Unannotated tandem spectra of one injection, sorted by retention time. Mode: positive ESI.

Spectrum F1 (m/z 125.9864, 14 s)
56.9656|44
68.0501|26
84.9603|999
102.9708|206
108.0118|509
108.9959|29
109.0765|410
120.9811|84

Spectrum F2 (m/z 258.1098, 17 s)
60.0816|76
62.9825|20
86.0970|176
98.9847|26
104.1075|999
125.0001|218
140.0684|35
141.0718|30
184.0736|111
199.9908|137
258.1101|287

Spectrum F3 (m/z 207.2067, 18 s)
60.0816|24
62.9825|49
80.9485|561
87.1003|53
90.9773|24
104.1075|999
142.0779|34
146.9820|106
147.9853|64
184.0128|37

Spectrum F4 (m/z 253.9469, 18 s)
72.0814|23
112.8961|25
118.0867|44
125.0155|38
135.9773|37
137.0460|64
137.0712|87
138.9945|22
142.0785|29
151.0307|32
152.0224|54
164.9303|55
177.0466|48
180.0041|32
185.9601|999
194.0225|25
195.0591|25
205.0418|22
207.9731|37
210.9769|42
215.9649|100
217.9632|20

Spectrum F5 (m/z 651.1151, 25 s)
58.0084|30
97.0290|30
112.0509|433
142.0181|32
152.0567|43
157.0292|31
162.0665|75
164.9301|35
176.9949|55
201.0183|40
231.0435|44
243.0113|48
261.0231|39
288.0383|149
288.0664|36
306.0489|76
312.0552|51
318.0422|33
344.0217|88
362.0317|31
378.0178|168
393.0277|44
500.0453|142
522.0725|638
536.1285|30
633.0995|91
635.4186|29
651.1138|999

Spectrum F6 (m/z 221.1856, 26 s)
60.0816|27
84.9604|41
104.1075|999
108.0685|48
130.0654|34
132.0447|23
157.0761|25
158.0599|46
175.0866|52
185.0827|73
186.0905|115
188.9252|29
193.0035|44
195.9364|55
197.9521|168
206.8907|26
211.0134|29
215.9635|45

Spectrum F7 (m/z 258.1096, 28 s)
60.0816|87
86.0970|176
98.9846|23
104.1075|999
125.0001|226
184.0736|112
258.1101|304

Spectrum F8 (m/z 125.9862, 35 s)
56.9656|34
84.9603|999
98.0604|22
102.9707|208
108.0118|289
120.9812|62

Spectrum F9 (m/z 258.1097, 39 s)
60.0816|68
86.0970|165
98.9847|22
104.1075|999
125.0001|224
184.0736|101
258.1102|307

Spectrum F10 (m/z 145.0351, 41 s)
56.9656|26
59.9412|26
60.9873|21
62.9298|151
71.0499|31
78.9978|61
84.9602|94
85.0290|22
85.9638|25
97.0082|131
99.0447|78
103.9561|34
104.0092|37
117.0702|36
121.9665|373
122.0196|999
140.0302|37
145.0360|22

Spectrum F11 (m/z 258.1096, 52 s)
53.9783|29
56.9656|51
60.0816|95
67.9753|29
84.0449|30
84.9603|107
86.0972|170
98.9847|33
104.1076|999
114.9531|52
125.0004|169
165.1713|28
184.0735|102
193.0476|34
204.1777|35
212.7752|33
231.9947|52
234.9515|73
258.1102|302

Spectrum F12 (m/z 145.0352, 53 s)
60.9873|21
62.9298|94
78.9979|48
84.9604|113
85.0291|27
97.0082|106
99.0447|83
102.9706|27
103.9562|32
104.0094|34
117.0705|20
121.9664|327
122.0196|999
140.0303|35

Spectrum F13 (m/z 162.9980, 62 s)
79.0548|39
80.9457|301
81.0705|21
84.9603|77
91.0547|58
93.0705|40
98.9561|115
102.9708|21
104.0428|21
105.0339|32
107.0860|42
116.9666|675
117.0703|30
122.0194|34
128.0623|57
138.0346|42
139.9824|999
140.0301|538
145.0400|23
145.0648|29

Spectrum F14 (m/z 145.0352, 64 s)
56.9655|23
59.9413|20
60.9872|28
62.9299|97
71.0499|28
78.9978|50
84.9603|153
85.9639|28
97.0080|96
99.0445|97
102.9708|41
103.9561|23
104.0091|33
121.9665|313
122.0196|999
140.0298|36

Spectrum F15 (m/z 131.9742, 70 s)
69.0707|33
78.9978|40
80.9934|33
86.0066|48
86.0970|999
90.0555|43
90.9038|317
91.0580|25
97.0082|94
99.0038|389
104.0092|23
108.9144|35
117.0576|23
122.0195|713

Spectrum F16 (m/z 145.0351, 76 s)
59.9412|26
60.9874|23
62.9299|85
71.0499|24
78.9978|51
84.9604|130
85.9637|25
97.0082|108
99.0445|44
103.9561|54
104.0089|34
121.9665|281
122.0196|999
127.0391|21
140.0300|54
145.0358|23

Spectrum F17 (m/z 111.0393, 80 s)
55.0187|23
55.0551|38
56.9656|153
57.9356|23
60.0452|77
78.9994|28
79.0186|37
83.0499|39
83.0610|34
87.0046|22
88.0049|999
93.0705|28
97.0101|636
106.0152|40

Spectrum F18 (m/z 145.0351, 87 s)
56.9657|21
62.9299|83
71.0500|20
78.9979|51
84.9603|118
85.0291|25
85.9638|25
97.0082|128
99.0447|42
104.0093|38
121.9665|225
122.0196|999
140.0301|39
145.0358|21

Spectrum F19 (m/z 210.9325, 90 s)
55.0551|39
56.9656|143
57.0341|33
57.0707|39
67.0549|38
71.0500|48
79.0548|32
80.9488|95
81.0706|50
84.9604|96
95.0863|89
97.9919|52
105.0342|109
105.0699|34
109.1017|44
116.0024|40
125.9706|37
130.9666|48
148.9770|97
149.0603|74
187.9166|999
187.9861|39
190.9343|45
193.0851|38
193.1223|48
200.9189|36
203.2227|33
205.9274|639

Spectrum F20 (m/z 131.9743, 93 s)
60.9873|33
69.0707|33
72.9379|35
78.9976|35
80.9932|54
86.0064|64
86.0970|908
90.0554|23
90.9038|352
91.0579|29
97.0081|91
99.0038|572
104.0095|35
107.9509|40
108.9145|37
108.9512|28
122.0196|999

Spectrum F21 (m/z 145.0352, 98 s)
56.9657|24
60.9873|24
62.9298|66
70.9960|24
71.0498|24
78.9978|38
84.9603|103
97.0081|124
99.0447|54
102.9708|24
103.9560|36
104.0093|38
121.9667|228
122.0196|999

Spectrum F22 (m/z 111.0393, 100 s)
55.0187|31
55.0550|43
56.9656|184
60.0452|106
78.9994|40
79.0185|44
83.0498|41
83.0609|34
87.0046|25
88.0048|999
88.0236|144
93.0704|24
94.0293|20
97.0101|659
106.0151|30

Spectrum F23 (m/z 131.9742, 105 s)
69.0707|41
71.9302|21
72.9378|32
78.9978|49
80.9934|27
86.0065|47
86.0970|746
90.9038|355
91.0582|37
97.0082|124
99.0038|562
104.0092|46
108.9141|44
122.0196|999
125.9614|33
126.9619|26

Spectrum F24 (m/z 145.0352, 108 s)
62.9299|90
78.9976|66
84.9604|110
85.0290|20
97.0081|106
99.0446|63
102.9707|28
103.9561|30
104.0091|34
121.9664|208
122.0196|999
140.0301|37
145.0355|23

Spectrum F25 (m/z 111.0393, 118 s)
55.0551|27
56.9656|113
60.0452|70
78.9994|34
83.0497|27
87.0046|32
88.0048|999
97.0101|615
106.0153|38

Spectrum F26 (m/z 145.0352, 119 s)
60.9872|24
62.9299|62
78.9976|48
84.9604|76
97.0082|123
99.0445|31
104.0093|21
121.9665|234
122.0197|999
140.0299|25

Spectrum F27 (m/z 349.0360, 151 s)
69.0707|58
81.0706|76
91.0553|57
93.0706|61
105.0707|50
107.0858|39
109.0652|56
109.1018|51
117.9465|32
119.0859|41
121.0653|46
131.0856|39
134.0854|33
153.0411|76
164.2052|34
207.9718|39
349.0369|999

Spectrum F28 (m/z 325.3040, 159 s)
85.0290|999
153.1585|25
257.1748|62
325.3048|532

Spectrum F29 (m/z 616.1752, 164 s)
61.9075|42
468.1041|40
482.1192|41
483.1273|138
497.1428|356
498.1507|556
557.1640|783
616.1768|999

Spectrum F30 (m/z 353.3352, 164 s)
85.0290|999
153.1585|25
285.2060|41
353.3359|477

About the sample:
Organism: Mus musculus
Mass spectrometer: Q Exactive Plus
Study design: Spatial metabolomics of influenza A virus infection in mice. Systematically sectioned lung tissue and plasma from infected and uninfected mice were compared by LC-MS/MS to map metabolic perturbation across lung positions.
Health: healthy
Extract: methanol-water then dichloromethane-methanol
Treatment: uninfected control
Method: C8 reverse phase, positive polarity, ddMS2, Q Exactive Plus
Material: lung tissue
Study: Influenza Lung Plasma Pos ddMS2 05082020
